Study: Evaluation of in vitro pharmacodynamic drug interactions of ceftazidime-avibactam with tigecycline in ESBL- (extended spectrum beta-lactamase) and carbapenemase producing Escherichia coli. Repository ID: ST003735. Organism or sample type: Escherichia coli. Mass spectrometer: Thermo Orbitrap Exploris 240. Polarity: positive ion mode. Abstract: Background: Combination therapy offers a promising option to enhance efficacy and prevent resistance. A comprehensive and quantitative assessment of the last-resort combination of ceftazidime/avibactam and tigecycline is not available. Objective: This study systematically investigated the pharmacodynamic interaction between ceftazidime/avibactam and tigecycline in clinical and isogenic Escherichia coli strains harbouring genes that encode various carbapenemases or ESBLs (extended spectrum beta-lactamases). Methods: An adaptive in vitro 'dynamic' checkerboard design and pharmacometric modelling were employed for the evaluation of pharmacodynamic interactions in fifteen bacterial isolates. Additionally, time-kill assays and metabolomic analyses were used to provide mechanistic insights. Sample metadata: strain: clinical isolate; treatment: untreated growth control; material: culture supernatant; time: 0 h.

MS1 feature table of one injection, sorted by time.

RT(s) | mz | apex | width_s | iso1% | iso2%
486 | 201.123 | 1.9e6 | 15 | 11 | -
486 | 146.081 | 9.5e5 | 11 | - | -
486 | 182.048 | 6.6e5 | 4 | - | -
487 | 277.085 | 6.0e6 | 7 | 11 | 5
487 | 305.134 | 5.6e6 | 6 | 12 | -
487 | 495.212 | 1.1e6 | 6 | 19 | -
487 | 292.129 | 9.3e5 | 6 | 16 | -
487 | 253.118 | 3.6e6 | 11 | 14 | -
487 | 174.087 | 2.6e6 | 6 | - | -
487 | 258.108 | 2.1e6 | 6 | 14 | -
487 | 400.208 | 1.5e6 | 7 | 17 | -
487 | 229.118 | 9.2e5 | 8 | 12 | -
488 | 185.092 | 1.3e6 | 7 | 10 | -
488 | 359.265 | 1.0e6 | 6 | - | -
488 | 333.217 | 6.1e5 | 10 | - | -
489 | 150.058 | 4.2e6 | 6 | - | -
489 | 241.155 | 1.1e6 | 12 | - | -
489 | 239.139 | 1.0e6 | 9 | - | -
489 | 213.087 | 6.4e5 | 11 | - | -
490 | 130.050 | 3.4e6 | 8 | 8 | -
490 | 245.077 | 2.0e6 | 6 | 10 | -
490 | 267.101 | 1.7e6 | 6 | 15 | -
490 | 336.159 | 1.5e6 | 5 | 11 | -
490 | 462.198 | 1.4e6 | 5 | 30 | -
490 | 199.108 | 1.3e6 | 8 | - | -
490 | 267.108 | 1.2e6 | 6 | 11 | -
490 | 197.128 | 7.9e5 | 12 | - | -
490 | 207.080 | 7.8e5 | 6 | - | -
490 | 527.282 | 7.2e5 | 7 | 21 | -
490 | 247.129 | 6.7e5 | 6 | - | -
490 | 281.149 | 6.4e5 | 9 | - | -
490 | 447.245 | 6.2e5 | 6 | 27 | -
490 | 328.223 | 6.1e5 | 13 | - | -
490 | 582.287 | 5.8e5 | 6 | - | -
491 | 269.161 | 6.8e6 | 6 | 14 | 3
491 | 257.149 | 4.2e6 | 11 | 12 | -
491 | 230.150 | 2.9e6 | 8 | - | -
491 | 263.139 | 2.4e6 | 12 | - | -
491 | 401.287 | 1.4e6 | 5 | 19 | -
491 | 169.097 | 1.4e6 | 6 | - | -
491 | 320.181 | 1.2e6 | 8 | 13 | -
491 | 211.144 | 1.2e6 | 11 | 13 | -
491 | 531.277 | 1.2e6 | 6 | 19 | -
491 | 225.123 | 1.1e6 | 12 | 18 | -
491 | 227.139 | 1.0e6 | 12 | 12 | -
491 | 291.134 | 9.9e5 | 10 | - | -
491 | 410.203 | 8.4e5 | 3 | - | -
491 | 171.076 | 7.9e5 | 6 | - | -
491 | 322.139 | 7.4e5 | 6 | 18 | -
491 | 148.060 | 7.0e5 | 13 | - | -
491 | 434.192 | 6.8e5 | 5 | - | -
491 | 247.111 | 6.7e5 | 11 | - | -
491 | 291.170 | 6.3e5 | 13 | - | -
492 | 283.126 | 1.2e6 | 5 | - | -
492 | 211.107 | 8.6e5 | 12 | - | -
494 | 174.014 | 6.6e6 | 4 | - | -
494 | 162.998 | 2.6e6 | 4 | - | -
494 | 184.980 | 1.7e6 | 4 | - | -
494 | 242.001 | 1.2e6 | 4 | - | -
494 | 265.116 | 8.5e5 | 5 | - | -
494 | 233.087 | 7.1e5 | 4 | - | -
494 | 188.029 | 6.6e5 | 5 | - | -
494 | 435.934 | 5.9e5 | 4 | - | -
495 | 556.859 | 7.0e6 | 7 | 10 | 33
495 | 160.034 | 3.4e6 | 4 | 6 | -
495 | 309.988 | 2.8e6 | 5 | - | -
495 | 354.894 | 2.5e6 | 8 | - | -
495 | 614.818 | 2.4e6 | 8 | - | -
495 | 548.827 | 1.9e6 | 9 | 8 | -
495 | 682.805 | 1.9e6 | 8 | 14 | -
495 | 263.098 | 1.6e6 | 6 | 10 | -
495 | 616.814 | 1.6e6 | 8 | - | -
495 | 252.967 | 1.5e6 | 4 | - | -
495 | 377.976 | 9.3e5 | 5 | - | -
495 | 445.963 | 8.9e5 | 6 | - | -
495 | 331.085 | 6.9e5 | 6 | - | -
496 | 634.875 | 6.8e6 | 6 | 9 | 6
496 | 624.846 | 5.8e6 | 7 | 9 | 33
496 | 702.862 | 4.7e6 | 6 | 12 | 6
496 | 692.833 | 4.1e6 | 6 | 12 | 31
496 | 294.939 | 3.6e6 | 7 | 5 | -
496 | 760.821 | 2.8e6 | 6 | 13 | 32
496 | 770.849 | 2.8e6 | 6 | 13 | 6
496 | 176.066 | 1.8e6 | 8 | - | -
496 | 838.837 | 1.7e6 | 6 | - | -
496 | 296.009 | 1.3e6 | 8 | 12 | -
496 | 312.040 | 6.7e5 | 7 | - | -
497 | 828.808 | 1.9e6 | 6 | 18 | 27
497 | 64.016 | 1.5e6 | 15 | - | -
497 | 896.795 | 7.1e5 | 6 | - | -
497 | 134.019 | 6.8e5 | 8 | - | -
498 | 162.050 | 1.3e6 | 8 | - | -
499 | 226.959 | 6.3e5 | 7 | - | -
499 | 478.843 | 3.2e6 | 10 | - | -
499 | 546.830 | 3.0e6 | 9 | - | -
499 | 480.840 | 2.0e6 | 10 | 7 | -
499 | 284.910 | 1.1e6 | 10 | - | -
499 | 395.078 | 7.4e5 | 6 | - | -
500 | 82.945 | 6.8e6 | 10 | - | -
500 | 410.856 | 4.6e6 | 11 | 6 | 72
500 | 166.086 | 3.0e6 | 8 | - | -
500 | 538.799 | 1.6e6 | 6 | - | -
500 | 536.802 | 1.5e6 | 6 | - | -
500 | 327.090 | 1.4e6 | 6 | - | -
500 | 604.789 | 1.3e6 | 11 | - | -
500 | 674.773 | 1.0e6 | 9 | - | -
500 | 606.786 | 9.4e5 | 11 | - | -
500 | 672.776 | 9.2e5 | 10 | - | -
500 | 740.763 | 8.1e5 | 9 | - | -
500 | 297.190 | 7.0e5 | 4 | - | -
501 | 402.824 | 2.5e6 | 7 | - | -
501 | 400.827 | 2.5e6 | 7 | - | -
501 | 342.869 | 2.3e6 | 7 | - | -
501 | 468.815 | 1.8e6 | 7 | - | -
501 | 470.812 | 1.6e6 | 7 | - | -
501 | 344.866 | 1.4e6 | 8 | - | -
501 | 528.770 | 1.1e6 | 6 | - | -
501 | 423.269 | 9.6e5 | 6 | 17 | -
501 | 596.757 | 8.7e5 | 5 | - | -
501 | 664.744 | 8.0e5 | 6 | - | -
501 | 594.760 | 7.8e5 | 6 | - | -
501 | 404.821 | 7.1e5 | 7 | - | -
502 | 206.894 | 3.0e6 | 7 | - | -
502 | 305.108 | 2.4e6 | 7 | 13 | -
502 | 208.891 | 2.1e6 | 7 | - | -
502 | 392.796 | 1.9e6 | 7 | - | -
502 | 390.798 | 1.5e6 | 7 | - | -
502 | 460.783 | 1.4e6 | 7 | - | -
502 | 324.808 | 1.4e6 | 7 | - | -
502 | 445.251 | 1.1e6 | 6 | 17 | -
502 | 450.754 | 1.1e6 | 6 | - | -
502 | 332.840 | 1.1e6 | 7 | - | -
502 | 334.837 | 1.0e6 | 7 | - | -
502 | 458.786 | 1.0e6 | 7 | - | -
502 | 518.741 | 9.8e5 | 7 | - | -
502 | 394.793 | 9.7e5 | 7 | - | -
502 | 526.773 | 9.0e5 | 6 | - | -
502 | 385.049 | 9.0e5 | 6 | 12 | 34
502 | 479.235 | 8.4e5 | 6 | 18 | -
502 | 586.729 | 8.1e5 | 6 | - | -
502 | 448.757 | 7.7e5 | 6 | - | -
502 | 462.780 | 7.4e5 | 6 | - | -
502 | 457.253 | 7.3e5 | 6 | 23 | -
502 | 452.751 | 6.8e5 | 6 | - | -
502 | 363.067 | 6.4e5 | 7 | - | -
502 | 530.767 | 6.4e5 | 6 | - | -
502 | 578.697 | 6.4e5 | 5 | - | -
502 | 380.770 | 6.3e5 | 7 | - | -
502 | 516.744 | 6.1e5 | 6 | - | -
502 | 520.738 | 6.0e5 | 6 | - | -
502 | 576.700 | 5.9e5 | 6 | - | -
502 | 264.852 | 5.9e5 | 7 | - | -
502 | 510.710 | 5.8e5 | 6 | - | -
503 | 314.779 | 1.3e6 | 7 | - | -
503 | 430.696 | 9.9e5 | 7 | - | -
503 | 322.811 | 9.5e5 | 7 | - | -
503 | 198.862 | 9.3e5 | 7 | - | -
503 | 256.821 | 9.2e5 | 7 | - | -
503 | 440.725 | 9.1e5 | 7 | - | -
503 | 316.776 | 8.9e5 | 7 | - | -
503 | 196.865 | 8.8e5 | 7 | - | -
503 | 382.767 | 8.7e5 | 7 | - | -
503 | 254.824 | 8.2e5 | 7 | - | -
503 | 312.782 | 8.1e5 | 6 | - | -
503 | 442.722 | 7.1e5 | 7 | - | -
503 | 508.713 | 6.7e5 | 6 | - | -
503 | 326.805 | 6.1e5 | 7 | - | -
503 | 384.764 | 6.0e5 | 7 | - | -
503 | 490.652 | 5.9e5 | 6 | - | -
504 | 432.694 | 1.1e6 | 6 | - | -
506 | 230.150 | 3.3e6 | 12 | 10 | -
507 | 242.150 | 9.3e5 | 9 | 12 | -
508 | 435.271 | 9.5e5 | 10 | 25 | -
508 | 116.069 | 7.4e5 | 5 | - | -
508 | 247.108 | 6.8e5 | 9 | - | -
508 | 321.056 | 5.9e5 | 6 | - | -
509 | 263.098 | 3.4e6 | 7 | 9 | -
509 | 164.920 | 1.9e6 | 11 | - | -
509 | 313.125 | 1.5e6 | 5 | 12 | -
509 | 331.085 | 1.1e6 | 6 | 14 | -
509 | 291.093 | 9.1e5 | 6 | 10 | -
510 | 320.119 | 7.6e5 | 14 | 17 | -
510 | 261.046 | 6.5e5 | 5 | - | -
511 | 86.096 | 5.9e6 | 6 | - | -
511 | 90.055 | 1.6e6 | 5 | - | -
511 | 379.195 | 1.7e6 | 7 | 20 | -
511 | 242.985 | 1.3e6 | 8 | 10 | -
511 | 142.938 | 8.8e5 | 18 | - | -
511 | 219.072 | 7.8e5 | 6 | - | -
512 | 221.003 | 1.8e6 | 8 | 8 | -
512 | 132.987 | 1.0e6 | 6 | - | -
513 | 276.155 | 3.5e6 | 6 | 10 | -
513 | 400.208 | 9.8e5 | 6 | 20 | -
513 | 173.128 | 9.7e5 | 7 | - | -
514 | 298.137 | 3.6e6 | 7 | 14 | -
514 | 289.091 | 1.2e6 | 10 | 14 | -
514 | 194.102 | 1.0e6 | 6 | - | -
514 | 351.166 | 9.1e5 | 7 | - | -
514 | 373.148 | 8.0e5 | 6 | 22 | -
514 | 403.176 | 7.8e5 | 7 | 23 | -
515 | 275.207 | 2.4e6 | 32 | - | -
515 | 287.103 | 7.2e5 | 5 | - | -
515 | 386.192 | 6.2e5 | 8 | 24 | 74
515 | 434.192 | 5.9e5 | 6 | 26 | -
517 | 72.081 | 6.3e6 | 7 | - | -
517 | 120.081 | 1.6e6 | 16 | - | -
517 | 241.116 | 1.1e6 | 7 | - | -
517 | 458.333 | 1.0e6 | 9 | 25 | -
517 | 317.182 | 6.1e5 | 9 | - | -
517 | 228.171 | 5.9e5 | 45 | 16 | -
517 | 325.148 | 5.9e5 | 7 | - | -
518 | 268.127 | 9.6e5 | 7 | - | -
519 | 295.129 | 6.4e6 | 6 | 14 | -
519 | 317.111 | 1.0e6 | 6 | 16 | -
519 | 275.067 | 7.4e5 | 13 | - | -
519 | 213.123 | 6.0e5 | 33 | - | -
521 | 70.065 | 6.8e6 | 36 | - | -
521 | 459.256 | 9.6e5 | 9 | 16 | -
521 | 277.118 | 7.3e5 | 5 | - | -
522 | 401.287 | 4.9e6 | 11 | 20 | -
522 | 445.229 | 8.6e5 | 17 | - | -
522 | 559.296 | 6.1e5 | 7 | 27 | -
522 | 227.655 | 5.9e5 | 23 | 25 | -
523 | 132.065 | 5.9e6 | 5 | - | -
524 | 460.313 | 1.0e6 | 11 | 18 | -
524 | 226.155 | 7.6e5 | 42 | 17 | 20
524 | 86.096 | 6.8e6 | 23 | - | -
524 | 237.090 | 4.2e6 | 9 | 10 | 4
524 | 270.158 | 2.5e6 | 12 | 7 | -
524 | 110.070 | 6.8e5 | 13 | - | -
526 | 364.161 | 2.1e6 | 9 | 24 | -
526 | 269.151 | 1.4e6 | 7 | - | -
526 | 253.085 | 1.4e6 | 13 | - | -
526 | 223.155 | 7.2e5 | 11 | 16 | -
526 | 391.236 | 6.5e5 | 11 | - | -
527 | 72.081 | 7.0e6 | 16 | 5 | -
527 | 332.181 | 2.3e6 | 6 | 19 | -
527 | 269.168 | 1.4e6 | 15 | - | -
527 | 269.173 | 6.5e5 | 13 | - | -
528 | 276.137 | 1.5e6 | 12 | 16 | -
528 | 354.163 | 1.2e6 | 6 | - | -
528 | 346.197 | 8.2e5 | 8 | - | -
528 | 409.171 | 6.4e5 | 8 | - | -
529 | 260.160 | 3.8e6 | 6 | 12 | -
529 | 201.123 | 1.9e6 | 9 | 11 | -
529 | 268.127 | 1.2e6 | 6 | - | -
529 | 241.116 | 1.0e6 | 6 | - | -
529 | 282.142 | 8.4e5 | 14 | - | -
529 | 233.149 | 7.3e5 | 31 | - | -
529 | 424.208 | 6.9e5 | 5 | - | -
530 | 150.058 | 4.8e6 | 21 | - | -
530 | 366.163 | 2.4e6 | 5 | 17 | -
530 | 415.162 | 1.7e6 | 12 | 18 | -
530 | 86.060 | 1.0e6 | 8 | - | -
530 | 431.250 | 9.6e5 | 7 | 21 | -
530 | 216.134 | 9.4e5 | 7 | - | -
530 | 145.097 | 9.4e5 | 7 | - | -
531 | 393.180 | 3.6e6 | 11 | - | -
531 | 269.111 | 1.8e6 | 8 | 12 | -
531 | 197.090 | 1.4e6 | 7 | - | -
531 | 115.086 | 7.7e5 | 35 | - | -
532 | 285.167 | 1.3e6 | 7 | 13 | -
533 | 414.198 | 5.9e6 | 11 | 18 | -
533 | 281.113 | 1.2e6 | 12 | 17 | -
533 | 410.192 | 1.0e6 | 12 | - | -
533 | 245.138 | 9.0e5 | 7 | - | -
533 | 423.271 | 7.1e5 | 9 | 19 | -
533 | 558.288 | 6.5e5 | 11 | - | -
533 | 507.256 | 6.0e5 | 6 | - | -
533 | 112.076 | 5.8e5 | 7 | - | -
534 | 253.118 | 7.2e6 | 7 | 13 | -
534 | 227.100 | 3.8e6 | 7 | 9 | -
534 | 159.113 | 2.0e6 | 15 | 9 | -
534 | 339.166 | 1.3e6 | 22 | 18 | -
534 | 317.182 | 8.4e5 | 13 | - | -
534 | 272.160 | 7.5e5 | 9 | - | -
534 | 370.158 | 7.1e5 | 12 | - | -
534 | 394.184 | 7.0e5 | 9 | - | -
534 | 541.345 | 6.4e5 | 7 | - | -
535 | 182.081 | 1.2e6 | 35 | - | -
535 | 94.062 | 7.0e5 | 11 | - | -
536 | 91.058 | 2.4e6 | 10 | - | -
537 | 122.097 | 1.0e6 | 10 | - | -
537 | 511.237 | 9.8e5 | 13 | - | -
537 | 261.153 | 8.4e5 | 7 | - | -
537 | 261.135 | 7.8e5 | 4 | - | -
537 | 122.062 | 2.7e6 | 4 | - | -
537 | 332.181 | 2.0e6 | 6 | 16 | -
537 | 176.092 | 1.5e6 | 6 | - | -
537 | 354.163 | 1.3e6 | 5 | - | -
537 | 289.187 | 9.6e5 | 12 | - | -
538 | 251.141 | 4.7e6 | 8 | 12 | -
538 | 488.286 | 3.6e6 | 11 | 27 | -
538 | 559.381 | 3.3e6 | 7 | 28 | -
538 | 337.148 | 2.8e6 | 15 | - | -
538 | 384.174 | 2.1e6 | 14 | 13 | -
538 | 316.169 | 1.3e6 | 14 | - | -
538 | 336.192 | 1.3e6 | 25 | - | -
538 | 250.144 | 1.2e6 | 8 | - | -
538 | 393.249 | 8.9e5 | 14 | - | -
538 | 465.206 | 8.1e5 | 12 | - | -
538 | 539.281 | 7.7e5 | 13 | - | -
538 | 359.253 | 6.1e5 | 4 | - | -
539 | 348.176 | 1.6e6 | 13 | 21 | -
539 | 373.281 | 1.4e6 | 12 | - | -
539 | 261.090 | 8.1e5 | 10 | - | -
539 | 426.246 | 7.5e5 | 13 | - | -
539 | 302.182 | 6.3e5 | 11 | - | -
540 | 381.247 | 6.4e6 | 7 | 20 | -
540 | 424.208 | 1.8e6 | 7 | - | -
540 | 443.224 | 1.7e6 | 8 | 25 | -
540 | 519.229 | 1.6e6 | 5 | - | -
540 | 296.066 | 8.8e5 | 7 | - | -
541 | 87.044 | 1.1e6 | 11 | - | -
541 | 86.095 | 6.0e5 | 8 | - | -
542 | 521.281 | 5.6e6 | 5 | 17 | -
542 | 543.263 | 2.0e6 | 4 | - | -
542 | 332.331 | 1.7e6 | 40 | 26 | -
542 | 228.417 | 1.3e6 | 12 | - | -
542 | 299.100 | 1.0e6 | 5 | - | -
542 | 246.145 | 9.5e5 | 6 | - | -
542 | 148.060 | 9.4e5 | 5 | - | -
542 | 477.255 | 7.6e5 | 10 | - | -
542 | 305.108 | 6.8e5 | 7 | - | -
542 | 435.129 | 6.7e5 | 7 | - | -
542 | 262.141 | 6.7e5 | 11 | - | -
542 | 164.029 | 6.3e5 | 12 | - | -
543 | 385.255 | 7.1e6 | 11 | 24 | -
543 | 362.192 | 6.9e6 | 21 | 16 | -
543 | 122.100 | 5.8e6 | 3 | - | -
543 | 489.255 | 3.8e6 | 6 | 20 | -
543 | 122.090 | 1.9e6 | 7 | - | -
543 | 575.302 | 1.6e6 | 5 | - | -
543 | 334.139 | 1.5e6 | 10 | - | -
543 | 622.329 | 8.9e5 | 8 | - | -
543 | 673.423 | 8.6e5 | 3 | - | -
543 | 291.097 | 8.6e5 | 7 | - | -
543 | 442.229 | 7.8e5 | 11 | - | -
544 | 386.192 | 2.1e6 | 16 | - | -
545 | 70.065 | 5.0e6 | 6 | - | -
545 | 176.103 | 7.4e5 | 13 | - | -
546 | 344.181 | 6.4e6 | 7 | 18 | -
546 | 86.096 | 5.0e6 | 4 | - | -
546 | 596.303 | 1.1e6 | 9 | - | -
546 | 263.139 | 9.5e5 | 69 | - | -
546 | 144.063 | 6.1e5 | 10 | - | -
547 | 301.150 | 2.8e6 | 7 | 11 | -
547 | 345.177 | 2.6e6 | 12 | - | -
547 | 244.129 | 2.3e6 | 5 | - | -
547 | 308.124 | 2.2e6 | 8 | - | -
547 | 473.235 | 1.8e6 | 7 | - | -
547 | 421.256 | 1.5e6 | 8 | - | -
547 | 287.103 | 1.5e6 | 13 | - | -
547 | 235.075 | 1.4e6 | 10 | - | -
547 | 556.271 | 1.0e6 | 7 | - | -
547 | 505.232 | 1.0e6 | 15 | - | -
547 | 218.115 | 1.0e6 | 5 | - | -
547 | 531.277 | 9.4e5 | 6 | - | -
547 | 269.110 | 9.4e5 | 4 | - | -
547 | 84.044 | 8.4e5 | 13 | - | -
547 | 386.203 | 8.3e5 | 11 | - | -
547 | 712.361 | 7.2e5 | 6 | - | -
547 | 83.060 | 7.2e5 | 9 | - | -
547 | 70.064 | 7.0e5 | 12 | - | -
547 | 410.203 | 6.5e5 | 4 | - | -
547 | 199.108 | 6.5e5 | 6 | - | -
547 | 367.159 | 6.3e5 | 19 | - | -
547 | 381.174 | 5.8e5 | 12 | - | -
548 | 414.198 | 2.6e6 | 7 | 16 | -
548 | 124.079 | 1.6e6 | 7 | - | -
548 | 283.140 | 1.6e6 | 11 | - | -
548 | 359.192 | 1.4e6 | 11 | - | -
549 | 70.065 | 5.7e6 | 5 | - | -
549 | 132.065 | 5.4e6 | 5 | - | -
549 | 148.077 | 8.7e5 | 22 | - | -
549 | 184.071 | 6.5e5 | 9 | - | -
550 | 409.171 | 8.6e5 | 7 | - | -
551 | 424.207 | 1.8e6 | 7 | 25 | -
551 | 217.129 | 1.8e6 | 11 | - | -
551 | 86.096 | 6.5e6 | 18 | - | -
551 | 134.081 | 2.0e6 | 7 | - | -
551 | 159.076 | 7.3e5 | 9 | - | -
552 | 70.065 | 5.1e6 | 6 | - | -
552 | 521.281 | 4.1e6 | 4 | 21 | -
552 | 368.229 | 2.5e6 | 10 | 20 | -
552 | 332.181 | 2.2e6 | 6 | 20 | -
552 | 306.166 | 1.3e6 | 8 | 13 | -
552 | 304.300 | 1.0e6 | 86 | - | -
552 | 262.142 | 9.4e5 | 5 | - | -
552 | 148.060 | 9.4e5 | 6 | - | -
552 | 622.329 | 7.0e5 | 4 | 30 | -
552 | 189.087 | 7.0e5 | 8 | - | -
552 | 626.305 | 6.5e5 | 6 | 42 | -
553 | 322.143 | 3.2e6 | 14 | 13 | 6
553 | 237.090 | 2.2e6 | 10 | - | -
553 | 86.060 | 1.4e6 | 11 | - | -
553 | 428.214 | 6.2e5 | 12 | - | -
554 | 475.239 | 3.0e6 | 13 | 28 | -
555 | 283.129 | 4.9e6 | 8 | 15 | -
555 | 357.177 | 3.7e6 | 14 | 17 | -
